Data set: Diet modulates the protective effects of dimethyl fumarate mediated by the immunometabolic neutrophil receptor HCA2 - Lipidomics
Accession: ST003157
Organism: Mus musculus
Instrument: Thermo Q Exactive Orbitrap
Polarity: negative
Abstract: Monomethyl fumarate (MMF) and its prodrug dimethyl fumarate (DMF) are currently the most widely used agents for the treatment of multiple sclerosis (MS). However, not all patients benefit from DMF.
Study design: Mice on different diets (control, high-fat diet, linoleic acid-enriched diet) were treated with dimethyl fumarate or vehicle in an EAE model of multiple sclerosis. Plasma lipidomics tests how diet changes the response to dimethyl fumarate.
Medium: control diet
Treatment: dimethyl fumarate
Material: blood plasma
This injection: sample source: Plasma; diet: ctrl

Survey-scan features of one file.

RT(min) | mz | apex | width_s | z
20.07 | 351.1347 | 4.1e4 | 87 | -
20.11 | 1119.9072 | 2.1e5 | 24 | 1
20.11 | 378.1538 | 1.2e5 | 63 | -
20.11 | 565.1267 | 1.1e5 | 78 | -
20.11 | 633.1151 | 8.7e4 | 96 | -
20.11 | 1187.8946 | 5.9e4 | 21 | 1
20.11 | 453.9270 | 3.8e4 | 73 | -
20.16 | 1068.8819 | 4.0e4 | 21 | 1
20.16 | 519.1498 | 3.9e4 | 100 | -
20.25 | 1002.8513 | 1.6e5 | 13 | -
20.29 | 1080.9038 | 7.9e4 | 11 | 1
20.33 | 976.8354 | 7.3e4 | 13 | 1
20.38 | 978.8503 | 4.4e5 | 13 | 1
20.38 | 293.1758 | 1.8e5 | 109 | -
20.38 | 1390.0514 | 1.1e5 | 18 | 1
20.38 | 899.7359 | 7.6e4 | 10 | 1
20.38 | 352.8535 | 5.1e4 | 10 | -
20.38 | 975.7666 | 4.4e4 | 13 | 1
20.38 | 366.8689 | 4.3e4 | 16 | -
20.38 | 438.0983 | 3.9e4 | 18 | -
20.42 | 949.7515 | 6.2e4 | 21 | 1
20.42 | 593.5885 | 4.5e4 | 69 | -
20.46 | 952.8350 | 2.0e5 | 10 | 1
20.46 | 1015.8347 | 4.1e4 | 10 | 1
20.50 | 954.8499 | 3.3e5 | 13 | 1
20.50 | 325.1848 | 1.8e5 | 415 | 1
20.50 | 1094.9202 | 1.5e5 | 10 | -
20.50 | 1107.9068 | 6.2e4 | 26 | 1
20.50 | 524.8972 | 4.2e4 | 16 | -
20.55 | 520.9103 | 7.6e5 | 16 | 1
20.55 | 588.8980 | 7.1e5 | 13 | 1
20.55 | 656.8859 | 3.4e5 | 13 | 1
20.55 | 602.9138 | 3.2e5 | 16 | 1
20.55 | 534.9260 | 2.9e5 | 16 | -
20.55 | 928.8355 | 2.4e5 | 19 | 1
20.55 | 724.8734 | 1.9e5 | 16 | -
20.55 | 670.9016 | 1.5e5 | 13 | -
20.55 | 578.8693 | 1.4e5 | 13 | -
20.55 | 510.8814 | 1.4e5 | 16 | 1
20.55 | 738.8891 | 1.1e5 | 16 | -
20.55 | 497.1390 | 1.0e5 | 97 | -
20.55 | 646.8570 | 9.8e4 | 16 | -
20.55 | 429.1510 | 9.7e4 | 97 | -
20.55 | 384.9353 | 9.6e4 | 16 | -
20.55 | 990.8509 | 9.0e4 | 11 | 1
20.55 | 1257.8953 | 8.6e4 | 14 | 1
20.55 | 633.1136 | 6.8e4 | 16 | -
20.55 | 616.9293 | 5.8e4 | 16 | -
20.55 | 537.9008 | 5.8e4 | 11 | -
20.55 | 592.8850 | 5.6e4 | 16 | -
20.55 | 918.8071 | 5.6e4 | 16 | 1
20.55 | 561.5617 | 5.5e4 | 11 | -
20.55 | 701.1013 | 5.3e4 | 16 | -
20.55 | 605.8887 | 5.3e4 | 11 | -
20.55 | 1427.9947 | 5.2e4 | 16 | 1
20.55 | 548.9419 | 5.2e4 | 16 | -
20.55 | 580.8663 | 4.7e4 | 16 | -
20.55 | 1393.8704 | 4.6e4 | 14 | 1
20.55 | 442.8939 | 3.9e4 | 13 | -
20.59 | 1121.9212 | 5.0e5 | 24 | 1
20.59 | 1189.9087 | 1.4e5 | 16 | 1
20.59 | 1163.8939 | 1.2e5 | 18 | 1
20.59 | 948.8618 | 5.9e4 | 14 | 1
20.59 | 1231.8795 | 5.5e4 | 16 | 1
20.59 | 1325.8820 | 4.8e4 | 14 | 1
20.59 | 998.8780 | 4.2e4 | 11 | 1
20.59 | 1299.8664 | 3.9e4 | 16 | 1
20.64 | 1095.9063 | 4.2e5 | 26 | 1
20.64 | 1033.8451 | 6.8e4 | 8 | 1
20.64 | 974.8768 | 3.9e4 | 21 | 1
20.69 | 966.8502 | 2.7e5 | 10 | 1
20.69 | 1069.8896 | 6.5e4 | 18 | 1
20.69 | 951.7657 | 4.1e4 | 18 | 1
20.73 | 901.7509 | 3.1e5 | 10 | 1
20.73 | 1053.8858 | 1.6e5 | 10 | 1
20.73 | 927.7664 | 1.4e5 | 13 | 1
20.73 | 977.7817 | 4.1e4 | 10 | 1
20.77 | 1004.8654 | 1.9e5 | 10 | 1
20.77 | 942.8504 | 1.4e5 | 18 | 1
20.81 | 930.8505 | 2.8e5 | 20 | 1
20.85 | 980.8661 | 6.5e5 | 16 | 1
20.85 | 904.8347 | 1.1e5 | 13 | 1
20.85 | 961.7875 | 5.5e4 | 8 | -
20.90 | 378.1532 | 1.1e5 | 13 | -
20.90 | 565.1256 | 8.2e4 | 13 | 1
20.90 | 970.8359 | 4.8e4 | 11 | 1
20.94 | 588.8979 | 6.9e5 | 10 | 1
20.94 | 520.9101 | 6.5e5 | 13 | 1
20.94 | 956.8661 | 4.6e5 | 13 | 1
20.94 | 656.8858 | 3.5e5 | 10 | 1
20.94 | 602.9137 | 3.0e5 | 10 | 1
20.94 | 534.9259 | 2.6e5 | 13 | 1
20.94 | 452.9228 | 2.5e5 | 13 | 1
20.94 | 724.8733 | 2.0e5 | 10 | 1
20.94 | 578.8690 | 1.7e5 | 10 | -
20.94 | 670.9015 | 1.6e5 | 10 | 1
20.94 | 510.8813 | 1.6e5 | 10 | -
20.94 | 1109.9213 | 1.3e5 | 23 | 1
20.94 | 646.8569 | 1.2e5 | 10 | -
20.94 | 466.9382 | 1.1e5 | 13 | -
20.94 | 792.8608 | 1.1e5 | 13 | -
20.94 | 316.9475 | 9.9e4 | 13 | -
20.94 | 738.8888 | 9.9e4 | 13 | -
20.94 | 384.9352 | 9.8e4 | 13 | -
20.94 | 806.8760 | 8.0e4 | 13 | -
20.94 | 860.8486 | 7.7e4 | 13 | -
20.94 | 714.8444 | 7.3e4 | 13 | -
20.94 | 633.1135 | 7.1e4 | 13 | -
20.94 | 592.8847 | 6.3e4 | 10 | -
20.94 | 946.8341 | 5.9e4 | 10 | 1
20.94 | 782.8319 | 5.6e4 | 18 | -
20.94 | 874.8644 | 5.6e4 | 13 | -
20.94 | 616.9292 | 5.6e4 | 13 | -
20.94 | 701.1013 | 5.3e4 | 15 | -
20.94 | 580.8664 | 5.1e4 | 15 | -
20.94 | 548.9417 | 5.0e4 | 13 | -
20.94 | 524.8970 | 5.0e4 | 10 | -
20.94 | 660.8726 | 4.7e4 | 15 | -
20.94 | 512.8781 | 4.7e4 | 15 | -
20.94 | 442.8940 | 4.2e4 | 15 | -
20.94 | 630.8863 | 4.1e4 | 10 | -
20.94 | 648.8543 | 3.9e4 | 8 | -
20.99 | 944.8648 | 1.1e5 | 23 | 1
20.99 | 1083.9050 | 5.3e4 | 21 | 1
20.99 | 621.6195 | 4.6e4 | 76 | -
21.03 | 918.8501 | 1.5e5 | 10 | 1
21.03 | 994.8812 | 4.5e4 | 15 | 1
21.03 | 950.8781 | 3.9e4 | 15 | 1
21.07 | 903.7666 | 2.0e5 | 10 | 1
21.07 | 929.7822 | 8.2e4 | 13 | 1
21.07 | 589.5927 | 4.4e4 | 10 | -
21.11 | 1123.9363 | 4.4e5 | 26 | 1
21.11 | 1191.9234 | 9.3e4 | 18 | 1
21.11 | 1259.9090 | 3.9e4 | 18 | 1
21.15 | 932.8661 | 3.8e5 | 16 | 1
21.15 | 958.8800 | 3.0e5 | 26 | 1
21.15 | 1097.9203 | 1.2e5 | 24 | 1
21.15 | 1418.1010 | 9.4e4 | 16 | 1
21.29 | 946.8814 | 1.0e5 | 14 | 1
21.29 | 1465.9680 | 6.7e4 | 89 | 1
21.29 | 1365.9745 | 6.7e4 | 146 | 1
21.29 | 1565.9602 | 5.8e4 | 29 | 1
21.29 | 1265.9815 | 4.6e4 | 152 | 1
21.29 | 1665.9566 | 4.1e4 | 80 | -
21.34 | 649.6510 | 5.4e4 | 56 | 1
21.38 | 656.8864 | 1.4e5 | 11 | 1
21.38 | 724.8739 | 8.7e4 | 11 | -
21.38 | 578.8698 | 7.8e4 | 11 | -
21.38 | 378.1536 | 7.4e4 | 11 | -
21.38 | 670.9021 | 7.0e4 | 11 | -
21.38 | 429.1510 | 7.0e4 | 11 | -
21.38 | 510.8819 | 6.9e4 | 11 | -
21.38 | 497.1390 | 6.6e4 | 11 | -
21.38 | 792.8613 | 5.7e4 | 11 | -
21.38 | 565.1264 | 5.6e4 | 11 | -
21.38 | 738.8897 | 5.1e4 | 11 | -
21.38 | 646.8578 | 5.0e4 | 11 | -
21.38 | 1111.9373 | 4.6e4 | 28 | 1
21.38 | 633.1144 | 4.0e4 | 11 | -
21.38 | 714.8448 | 3.9e4 | 11 | -
21.43 | 1486.1639 | 2.2e5 | 14 | 1
21.43 | 960.8973 | 1.4e5 | 14 | 1
21.43 | 1554.1515 | 4.2e4 | 11 | 1
21.66 | 1126.9562 | 5.5e4 | 23 | 1
21.66 | 677.6825 | 4.6e4 | 57 | 1
21.71 | 1554.2282 | 1.4e5 | 14 | 1
21.71 | 315.0422 | 1.2e5 | 80 | -
21.71 | 311.1692 | 1.1e5 | 336 | -
21.71 | 378.1538 | 9.4e4 | 14 | -
21.71 | 497.1391 | 9.3e4 | 14 | 1
21.71 | 429.1511 | 7.4e4 | 14 | 1
21.71 | 548.9424 | 4.8e4 | 14 | -
21.71 | 351.1348 | 4.3e4 | 14 | -
21.71 | 379.1567 | 4.0e4 | 14 | 1
21.75 | 656.8866 | 6.3e5 | 8 | 1
21.75 | 724.8743 | 4.7e5 | 8 | 1
21.75 | 602.9144 | 4.1e5 | 14 | 1
21.75 | 670.9023 | 3.2e5 | 8 | 1
21.75 | 534.9265 | 3.1e5 | 14 | 1
21.75 | 578.8699 | 2.9e5 | 8 | 1
21.75 | 792.8618 | 2.9e5 | 8 | 1
21.75 | 646.8578 | 2.6e5 | 8 | -
21.75 | 738.8900 | 2.4e5 | 8 | -
21.75 | 510.8820 | 2.2e5 | 8 | -
21.75 | 714.8454 | 2.1e5 | 8 | -
21.75 | 806.8774 | 1.7e5 | 8 | -
21.75 | 860.8496 | 1.6e5 | 8 | 1
21.75 | 782.8331 | 1.4e5 | 8 | -
21.75 | 339.2006 | 1.2e5 | 500 | 1
21.75 | 928.8376 | 1.2e5 | 8 | -
21.75 | 874.8658 | 1.1e5 | 8 | -
21.75 | 316.9479 | 1.1e5 | 14 | -
21.75 | 592.8855 | 1.1e5 | 8 | -
21.75 | 384.9357 | 1.1e5 | 14 | -
21.75 | 660.8733 | 1.0e5 | 8 | -
21.75 | 850.8207 | 9.6e4 | 8 | -
21.75 | 605.8894 | 9.6e4 | 8 | -
21.75 | 728.8609 | 9.5e4 | 8 | -
21.75 | 565.1264 | 9.4e4 | 14 | 1
21.75 | 537.9012 | 9.2e4 | 8 | -
21.75 | 633.1144 | 8.7e4 | 11 | 1
21.75 | 616.9302 | 8.3e4 | 14 | -
21.75 | 524.8977 | 8.0e4 | 8 | -
21.75 | 942.8533 | 7.9e4 | 11 | -
21.75 | 796.8487 | 7.8e4 | 8 | -
21.75 | 996.8252 | 7.7e4 | 11 | -
21.75 | 701.1020 | 7.5e4 | 11 | -
21.75 | 648.8552 | 7.4e4 | 8 | -
21.75 | 918.8086 | 7.4e4 | 8 | -
21.75 | 512.8790 | 7.3e4 | 8 | -
21.75 | 769.0896 | 6.8e4 | 8 | -
21.75 | 864.8366 | 6.7e4 | 11 | -
21.75 | 716.8429 | 6.7e4 | 8 | -
21.75 | 684.9175 | 6.2e4 | 8 | -
21.75 | 837.0774 | 5.9e4 | 8 | -
21.75 | 568.8411 | 5.7e4 | 8 | -
21.75 | 630.8871 | 5.6e4 | 14 | -
21.75 | 698.8747 | 5.6e4 | 8 | -
21.75 | 1010.8407 | 5.6e4 | 11 | -
21.75 | 752.9050 | 5.3e4 | 8 | -
21.75 | 442.8945 | 5.2e4 | 11 | -
21.75 | 820.8932 | 5.1e4 | 8 | -
21.75 | 932.8247 | 5.1e4 | 11 | -
21.75 | 636.8298 | 4.8e4 | 8 | -
21.75 | 766.8620 | 4.5e4 | 11 | -
21.75 | 1064.8130 | 4.4e4 | 11 | -
21.75 | 986.7946 | 4.3e4 | 11 | -
21.75 | 564.9372 | 4.1e4 | 11 | -
21.75 | 632.9253 | 4.0e4 | 8 | -
21.75 | 297.1532 | 4.0e4 | 262 | 1
21.75 | 784.8306 | 4.0e4 | 14 | -
21.75 | 638.8268 | 3.8e4 | 11 | -
22.08 | 578.8707 | 3.3e5 | 255 | 1
22.08 | 510.8827 | 2.1e5 | 213 | 1
22.08 | 660.8744 | 1.3e5 | 236 | -
22.08 | 592.8865 | 1.2e5 | 227 | -
22.08 | 565.1272 | 9.0e4 | 275 | -
22.08 | 630.8884 | 8.2e4 | 101 | -
22.08 | 524.8987 | 8.0e4 | 142 | -
22.08 | 497.1396 | 7.9e4 | 293 | -
22.08 | 769.0907 | 7.7e4 | 254 | -
22.08 | 378.1545 | 6.7e4 | 51 | -
22.08 | 636.8315 | 6.4e4 | 55 | -
22.08 | 548.9429 | 6.1e4 | 547 | -
22.08 | 568.8423 | 5.8e4 | 48 | -
22.08 | 311.2025 | 5.5e4 | 137 | -
22.08 | 442.8954 | 5.5e4 | 57 | -
22.08 | 619.9056 | 5.4e4 | 285 | -
22.08 | 687.8941 | 5.3e4 | 105 | -
22.08 | 663.8499 | 5.0e4 | 51 | -
22.08 | 632.9264 | 5.0e4 | 182 | -
22.08 | 562.9004 | 4.2e4 | 36 | -
22.08 | 500.8541 | 3.9e4 | 33 | -
22.13 | 714.8465 | 3.5e5 | 240 | -
22.13 | 646.8589 | 3.3e5 | 198 | 1
22.13 | 782.8341 | 2.7e5 | 250 | 1
22.13 | 850.8217 | 2.2e5 | 250 | 1
22.13 | 728.8621 | 1.5e5 | 215 | 1
22.13 | 605.8902 | 1.5e5 | 216 | 1
22.13 | 796.8498 | 1.5e5 | 209 | -
22.13 | 864.8384 | 1.4e5 | 52 | -
22.13 | 673.8779 | 1.2e5 | 240 | 1
22.13 | 932.8256 | 1.2e5 | 245 | -
22.13 | 1000.8133 | 1.0e5 | 132 | 1
22.13 | 537.9020 | 1.0e5 | 272 | -
22.13 | 1054.7845 | 1.0e5 | 51 | -
22.13 | 716.8440 | 9.8e4 | 248 | -
22.13 | 741.8656 | 9.6e4 | 345 | 1
22.13 | 698.8753 | 8.6e4 | 107 | 1
22.13 | 809.8530 | 7.8e4 | 301 | 1
22.13 | 837.0784 | 7.8e4 | 269 | -
22.13 | 861.8558 | 7.4e4 | 28 | -
22.13 | 701.1030 | 7.4e4 | 281 | -
22.13 | 877.8406 | 7.1e4 | 190 | 1
22.13 | 766.8621 | 7.0e4 | 164 | -
22.13 | 905.0664 | 7.0e4 | 276 | -
22.13 | 704.8194 | 6.7e4 | 33 | -
22.13 | 834.8507 | 6.6e4 | 132 | 1
22.13 | 902.8396 | 6.2e4 | 28 | -
22.13 | 755.8819 | 6.0e4 | 100 | -
22.13 | 798.8483 | 5.2e4 | 60 | -
22.13 | 988.7928 | 5.1e4 | 167 | -
22.13 | 959.8483 | 5.0e4 | 23 | -
22.13 | 840.7951 | 5.0e4 | 41 | -
22.13 | 700.9140 | 4.9e4 | 189 | -
22.13 | 970.8276 | 4.8e4 | 28 | -
22.13 | 780.8796 | 4.6e4 | 79 | -
22.13 | 706.8174 | 4.5e4 | 35 | -
22.13 | 1056.7796 | 4.4e4 | 181 | -
22.13 | 976.7689 | 4.4e4 | 49 | -
22.13 | 823.8700 | 4.3e4 | 258 | -
22.13 | 1038.8166 | 4.1e4 | 28 | -
22.13 | 662.8721 | 4.0e4 | 174 | -
22.13 | 731.8368 | 4.0e4 | 41 | -
22.13 | 594.8837 | 3.9e4 | 185 | -
22.13 | 595.8618 | 3.8e4 | 119 | -
22.18 | 918.8101 | 1.8e5 | 138 | 1
22.18 | 986.7964 | 1.5e5 | 238 | -
22.18 | 758.8711 | 6.4e4 | 26 | -
22.18 | 1013.8173 | 5.3e4 | 90 | -
22.18 | 564.9384 | 4.5e4 | 172 | -
22.18 | 891.8597 | 4.4e4 | 67 | -
22.28 | 929.8446 | 6.4e4 | 38 | -
22.28 | 973.0550 | 6.1e4 | 152 | -
22.28 | 1041.0426 | 4.5e4 | 60 | -
22.28 | 934.8245 | 4.3e4 | 237 | -
22.28 | 848.8677 | 4.3e4 | 38 | -
22.28 | 836.8904 | 4.1e4 | 30 | -
22.28 | 768.9020 | 4.0e4 | 170 | -
22.28 | 714.9296 | 3.9e4 | 187 | -
22.32 | 633.1152 | 8.6e4 | 332 | -
22.32 | 1068.7985 | 7.0e4 | 257 | 1
22.32 | 739.8959 | 6.6e4 | 370 | -
22.32 | 1122.7698 | 6.4e4 | 324 | -
22.32 | 772.8072 | 6.0e4 | 53 | -
22.32 | 908.7837 | 5.9e4 | 44 | -
22.32 | 1136.7876 | 5.9e4 | 357 | -
22.32 | 945.8278 | 5.6e4 | 253 | 1
22.32 | 730.8600 | 5.2e4 | 152 | -
22.32 | 866.8368 | 5.1e4 | 161 | -
22.32 | 1014.8285 | 4.9e4 | 54 | -
22.32 | 726.8787 | 4.8e4 | 329 | -
22.32 | 916.8550 | 4.4e4 | 26 | -
22.32 | 918.8911 | 4.4e4 | 60 | -
22.32 | 782.9154 | 4.3e4 | 258 | -
22.32 | 1002.8128 | 4.1e4 | 30 | -
22.32 | 712.8920 | 3.9e4 | 116 | -
22.32 | 1081.8034 | 3.8e4 | 28 | -
22.37 | 816.5556 | 4.7e4 | 31 | -
22.79 | 872.6194 | 4.4e4 | 26 | 1
22.79 | 706.4286 | 3.9e4 | 25 | -
22.88 | 731.8844 | 4.8e4 | 209 | -
22.90 | 438.0997 | 5.0e4 | 22 | -
22.94 | 760.4934 | 6.1e4 | 10 | 1
22.94 | 742.4911 | 5.9e4 | 20 | 1
22.96 | 676.3990 | 1.4e5 | 18 | 1
22.96 | 686.4281 | 9.8e4 | 18 | -
22.96 | 704.4306 | 9.7e4 | 18 | 1
22.96 | 648.3676 | 8.3e4 | 18 | -
22.96 | 714.4595 | 7.6e4 | 25 | -
22.96 | 732.4617 | 7.2e4 | 18 | 1
22.96 | 658.3964 | 6.0e4 | 18 | -
22.96 | 694.4018 | 4.8e4 | 24 | -
22.96 | 668.3677 | 4.3e4 | 35 | -
23.34 | 998.8226 | 3.9e4 | 153 | -
23.49 | 901.8530 | 4.1e4 | 170 | -
23.52 | 930.8355 | 4.0e4 | 80 | -
23.57 | 969.8415 | 4.3e4 | 169 | -
23.57 | 760.8639 | 3.9e4 | 195 | -
23.59 | 1044.8391 | 4.5e4 | 26 | -
23.70 | 828.8523 | 3.8e4 | 81 | -
23.72 | 1030.8242 | 4.0e4 | 45 | -
23.78 | 1126.8973 | 4.3e4 | 23 | 1
23.87 | 1277.0829 | 3.9e4 | 29 | -
23.92 | 1204.7750 | 5.0e4 | 273 | 1
24.02 | 1037.8285 | 4.0e4 | 202 | -
24.05 | 686.4270 | 2.1e5 | 5 | -
24.05 | 714.4585 | 1.7e5 | 5 | -
24.05 | 648.3668 | 1.5e5 | 10 | 1
24.05 | 658.3957 | 1.4e5 | 5 | 1
24.05 | 677.4012 | 1.3e5 | 5 | -
24.05 | 678.3956 | 9.7e4 | 10 | -
24.05 | 666.3694 | 9.5e4 | 9 | 1
24.05 | 770.5217 | 8.6e4 | 10 | 1
24.05 | 706.4281 | 6.8e4 | 28 | -
24.05 | 438.0993 | 6.6e4 | 22 | -
24.05 | 694.4009 | 6.5e4 | 24 | -
24.05 | 816.5557 | 6.3e4 | 24 | -
24.05 | 1164.9589 | 5.3e4 | 234 | 1
24.05 | 734.4594 | 5.2e4 | 21 | -
24.05 | 728.5102 | 4.6e4 | 19 | -
24.05 | 696.3985 | 4.1e4 | 28 | -
24.05 | 1154.9305 | 4.0e4 | 180 | -
24.05 | 1108.8960 | 3.9e4 | 30 | -
24.14 | 964.8277 | 4.1e4 | 161 | -
24.21 | 719.8612 | 4.0e4 | 122 | -
24.31 | 1250.0530 | 4.2e4 | 183 | -
24.38 | 894.8455 | 4.8e4 | 76 | -
24.38 | 833.8650 | 4.8e4 | 226 | -
24.43 | 765.8768 | 5.0e4 | 83 | -
24.55 | 1193.9927 | 4.1e4 | 196 | -
24.91 | 962.8340 | 4.0e4 | 200 | -
24.98 | 799.8716 | 4.4e4 | 215 | -
25.03 | 1190.7571 | 5.2e4 | 279 | -
25.21 | 1306.1168 | 4.2e4 | 11 | -
25.24 | 826.8580 | 5.1e4 | 245 | -
25.63 | 1221.0195 | 4.7e4 | 190 | -
25.75 | 867.8577 | 4.3e4 | 78 | -
25.75 | 1278.0856 | 4.1e4 | 126 | -
26.08 | 1249.0499 | 3.9e4 | 255 | -
26.47 | 1136.9257 | 5.2e4 | 26 | -
26.47 | 1182.9615 | 4.7e4 | 18 | -
26.66 | 566.9015 | 3.9e4 | 37 | -
26.66 | 702.8773 | 3.9e4 | 15 | -
26.68 | 1258.7448 | 4.1e4 | 203 | -
26.84 | 1192.9895 | 4.9e4 | 261 | -
26.84 | 1137.9293 | 4.4e4 | 52 | -
26.84 | 1222.0223 | 3.9e4 | 13 | 1
27.72 | 666.3686 | 8.4e4 | 557 | -
27.72 | 668.3660 | 5.4e4 | 60 | -
